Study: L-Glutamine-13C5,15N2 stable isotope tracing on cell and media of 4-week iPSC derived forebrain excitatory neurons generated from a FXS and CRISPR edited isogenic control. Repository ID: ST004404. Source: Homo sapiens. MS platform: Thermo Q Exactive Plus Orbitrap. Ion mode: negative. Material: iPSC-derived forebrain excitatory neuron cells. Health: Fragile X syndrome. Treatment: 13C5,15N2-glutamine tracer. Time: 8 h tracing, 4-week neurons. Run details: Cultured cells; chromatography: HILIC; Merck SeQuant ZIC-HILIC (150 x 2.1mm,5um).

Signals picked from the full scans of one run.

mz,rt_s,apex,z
108.019,254,8.6e5,-
175.062,254,7.8e5,1
93.008,254,7.4e5,-
189.078,254,6.1e5,-
125.035,254,5.8e5,-
149.046,254,5.8e5,-
114.018,254,5.6e5,-
177.077,254,5.6e5,-
137.035,254,5.6e5,-
111.019,254,5.5e5,-
76.003,254,5.3e5,-
173.082,254,5.1e5,-
94.003,254,5.0e5,-
134.071,254,4.4e5,-
96.055,254,4.3e5,-
187.062,254,4.2e5,-
152.046,254,4.1e5,-
150.030,254,4.1e5,-
120.019,254,4.0e5,-
117.020,254,3.8e5,-
161.082,254,3.7e5,-
123.019,254,3.7e5,-
138.030,254,3.7e5,-
164.046,254,3.6e5,-
174.078,254,3.5e5,-
160.062,254,3.4e5,-
135.030,254,3.4e5,-
200.094,254,3.3e5,-
139.050,254,3.0e5,-
115.014,254,2.8e5,-
98.035,254,2.8e5,-
140.046,254,2.8e5,-
162.078,254,2.7e5,-
100.998,254,2.5e5,-
104.024,254,2.4e5,-
203.093,254,2.4e5,-
191.093,254,2.4e5,-
97.003,254,2.2e5,-
159.030,254,2.2e5,-
191.057,254,2.2e5,-
94.040,254,2.1e5,-
135.019,254,2.1e5,-
132.019,254,2.0e5,-
237.089,254,2.0e5,-
162.030,254,1.9e5,-
79.029,254,1.8e5,-
176.057,254,1.8e5,-
137.046,254,1.8e5,-
122.071,254,1.7e5,-
176.082,254,1.7e5,-
84.019,254,1.7e5,-
177.041,254,1.7e5,-
118.004,254,1.6e5,-
109.003,254,1.6e5,-
176.046,254,1.5e5,-
188.094,254,1.5e5,-
153.030,254,1.5e5,-
227.105,254,1.4e5,-
132.039,254,1.4e5,-
140.034,254,1.3e5,-
197.083,254,1.3e5,-
119.035,254,1.3e5,-
119.048,254,1.3e5,-
146.046,254,1.3e5,-
99.008,254,1.2e5,-
172.070,254,1.2e5,-
108.032,254,1.2e5,-
230.068,254,1.2e5,-
174.041,254,1.1e5,-
144.019,254,1.1e5,-
139.061,254,9.8e4,-
139.014,254,9.5e4,-
149.082,254,9.4e4,-
325.092,254,9.0e4,-
160.087,254,8.8e4,-
170.996,255,1.9e5,-
110.975,257,5.0e5,-
185.012,257,3.0e5,-
145.013,257,2.7e5,-
267.048,257,1.2e5,-
281.099,258,2.4e5,-
125.023,258,8.9e4,-
303.110,260,1.8e5,1
160.007,260,1.3e5,-
479.198,261,2.4e5,1
164.034,261,2.3e5,-
553.173,261,1.8e5,1
576.188,261,4.0e5,1
468.166,261,2.7e5,1
322.077,261,2.6e5,-
437.215,263,6.5e5,1
438.134,263,5.4e5,1
601.165,263,2.5e5,-
146.081,263,2.3e5,-
110.957,263,1.9e5,-
240.085,263,1.5e5,-
360.157,263,1.3e5,-
400.055,263,1.2e5,-
147.044,263,9.1e4,-
135.011,264,1.5e5,-
103.998,264,1.1e5,-
218.563,264,1.0e5,-
570.214,266,1.9e5,1
237.096,267,2.2e5,-
220.107,267,1.9e5,-
94.003,268,8.1e5,-
119.024,268,7.9e5,-
117.020,268,7.4e5,-
164.046,268,7.2e5,-
150.030,268,7.1e5,-
138.030,268,7.0e5,-
120.019,268,6.8e5,-
152.046,268,6.7e5,-
135.030,268,6.7e5,-
123.019,268,6.7e5,-
210.078,268,6.5e5,-
96.008,268,6.5e5,-
113.034,268,6.4e5,-
200.094,268,5.9e5,-
160.062,268,5.9e5,-
135.067,268,5.8e5,-
139.050,268,5.8e5,-
140.046,268,5.4e5,-
174.078,268,5.4e5,-
100.039,268,5.3e5,-
165.077,268,5.3e5,-
98.035,268,5.1e5,-
119.060,268,5.1e5,-
94.029,268,5.0e5,-
228.089,268,4.5e5,-
127.050,268,4.4e5,-
179.057,268,4.0e5,-
79.029,268,3.9e5,-
97.003,268,3.6e5,-
137.046,268,3.6e5,-
135.019,268,3.4e5,-
177.041,268,3.4e5,-
94.040,268,3.4e5,-
115.050,268,3.1e5,-
176.082,268,2.9e5,-
154.061,268,2.9e5,-
93.045,268,2.7e5,-
95.060,268,2.5e5,-
187.073,268,2.4e5,-
100.003,268,2.3e5,-
174.041,268,2.2e5,-
149.035,268,2.2e5,-
141.030,268,2.1e5,-
153.030,268,2.1e5,-
141.066,268,2.0e5,-
227.105,268,2.0e5,-
152.082,268,1.9e5,-
72.992,268,1.8e5,-
126.030,268,1.7e5,-
139.061,268,1.7e5,-
72.008,268,1.6e5,-
197.083,268,1.5e5,-
227.068,268,1.5e5,-
155.045,268,1.5e5,-
84.044,268,1.4e5,-
139.014,268,1.4e5,-
168.077,268,1.2e5,-
234.100,268,1.2e5,-
239.069,268,1.2e5,-
296.127,268,1.2e5,-
174.030,268,1.1e5,-
253.121,268,1.1e5,-
103.029,268,1.0e5,-
271.095,268,1.0e5,-
256.084,268,9.6e4,-
221.068,268,9.3e4,-
522.096,269,1.1e5,1
146.035,270,8.6e5,-
173.046,270,8.4e5,-
160.051,270,8.3e5,-
202.073,270,8.1e5,-
184.062,270,7.4e5,-
134.071,270,7.3e5,-
213.089,270,7.1e5,-
216.089,270,6.5e5,-
190.073,270,6.5e5,-
225.089,270,6.4e5,-
158.046,270,6.1e5,-
161.082,270,6.0e5,-
185.083,270,5.4e5,-
183.067,270,5.4e5,-
214.073,270,5.3e5,-
166.061,270,5.3e5,-
89.013,270,5.0e5,-
147.030,270,5.0e5,-
201.078,270,4.9e5,-
212.094,270,4.8e5,-
188.057,270,4.6e5,-
203.093,270,4.5e5,-
162.078,270,4.5e5,-
191.057,270,4.5e5,-
174.067,270,4.4e5,-
164.082,270,4.4e5,-
196.062,270,4.4e5,-
151.050,270,4.3e5,-
